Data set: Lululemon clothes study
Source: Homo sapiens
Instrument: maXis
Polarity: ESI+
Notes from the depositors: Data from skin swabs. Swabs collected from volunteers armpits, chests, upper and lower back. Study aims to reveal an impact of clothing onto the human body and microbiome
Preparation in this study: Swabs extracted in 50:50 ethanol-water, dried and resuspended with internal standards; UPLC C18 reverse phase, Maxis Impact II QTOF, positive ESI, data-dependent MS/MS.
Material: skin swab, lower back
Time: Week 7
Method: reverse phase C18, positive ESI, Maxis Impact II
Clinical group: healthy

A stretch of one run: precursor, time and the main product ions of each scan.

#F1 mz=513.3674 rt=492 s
115.113 999
116.114 278
117.091 608
173.154 452
174.157 287
175.133 261
369.289 278
429.258 269
484.352 304
503.363 295

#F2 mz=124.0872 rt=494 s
123.074 147
123.091 192
124.034 124
124.086 999
124.108 96

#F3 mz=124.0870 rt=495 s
123.093 282
124.035 143
124.087 999
124.157 69

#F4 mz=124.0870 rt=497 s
95.059 211
124.089 999

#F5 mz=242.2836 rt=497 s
135.043 999
200.963 961

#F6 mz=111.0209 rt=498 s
99.512 225
100.015 349
108.518 999

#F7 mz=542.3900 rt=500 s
115.112 557
117.092 464
173.155 999
185.133 471
214.161 314
231.194 507
233.173 485
249.203 335
330.199 357
428.288 314

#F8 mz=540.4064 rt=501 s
81.031 389
115.111 444
117.091 876
173.155 913
175.132 999
231.196 284
233.177 426
272.199 432
369.256 314
429.284 271

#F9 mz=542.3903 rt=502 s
101.096 307
115.110 945
116.118 325
117.091 488
173.153 999
175.133 463
231.198 427
233.174 379
243.174 319
429.284 391

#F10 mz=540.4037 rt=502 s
81.029 365
115.111 999
117.090 402
173.155 973
174.157 296
175.134 344
233.174 248
273.900 206
307.248 338
429.277 243

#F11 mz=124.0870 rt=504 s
123.080 67
123.474 63
124.088 999
124.316 67

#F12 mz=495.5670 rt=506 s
165.070 483
191.904 806
270.307 677
279.176 612
284.781 999
284.818 741
340.821 709
428.656 709
463.771 709
493.255 483

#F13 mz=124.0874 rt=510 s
107.087 142
124.089 999

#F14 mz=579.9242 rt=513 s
115.112 999
117.090 491
173.155 941
175.133 362
185.135 254
214.154 254
301.219 408
369.259 283
571.415 279
579.929 379

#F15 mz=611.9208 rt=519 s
115.115 94
173.154 176
272.199 72
309.267 70
330.232 77
487.314 66
543.375 70
608.947 185
609.426 97
611.926 999

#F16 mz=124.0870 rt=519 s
83.060 96
124.086 999

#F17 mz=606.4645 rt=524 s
101.097 222
115.111 625
117.089 197
157.125 180
173.154 999
214.156 323
231.195 269
243.180 348
301.220 260
406.316 185

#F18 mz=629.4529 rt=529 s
101.097 401
115.110 497
116.113 292
117.092 807
173.153 999
175.132 292
214.155 379
272.199 265
291.214 274
429.279 242

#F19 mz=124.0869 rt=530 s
111.849 41
124.088 999

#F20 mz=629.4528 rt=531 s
81.031 185
99.081 194
101.097 208
115.113 528
117.090 412
173.153 999
175.132 349
214.157 206
231.195 192
233.175 284

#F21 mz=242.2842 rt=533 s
241.093 185
242.253 240
242.287 999

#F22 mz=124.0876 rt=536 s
79.925 76
124.088 999

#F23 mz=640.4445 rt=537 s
115.110 278
173.157 195
174.153 260
175.133 248
185.136 195
272.199 207
313.188 225
337.059 183
637.968 189
640.444 999

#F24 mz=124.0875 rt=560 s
83.046 60
124.087 999

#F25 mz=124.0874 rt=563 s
83.061 111
124.087 999

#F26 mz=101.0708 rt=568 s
90.729 163
101.071 999

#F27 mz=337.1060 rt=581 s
128.040 50
213.069 206
239.199 206
257.243 256
288.975 272
337.103 999

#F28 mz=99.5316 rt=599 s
74.931 298
78.993 307
79.017 999
84.000 413
84.959 288
88.003 605
88.024 730
91.007 384
97.010 682
97.027 941

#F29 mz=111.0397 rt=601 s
78.000 528
79.014 557
88.023 985
91.024 628
93.957 485
97.015 628
98.006 842
100.033 699
101.012 471
109.018 999
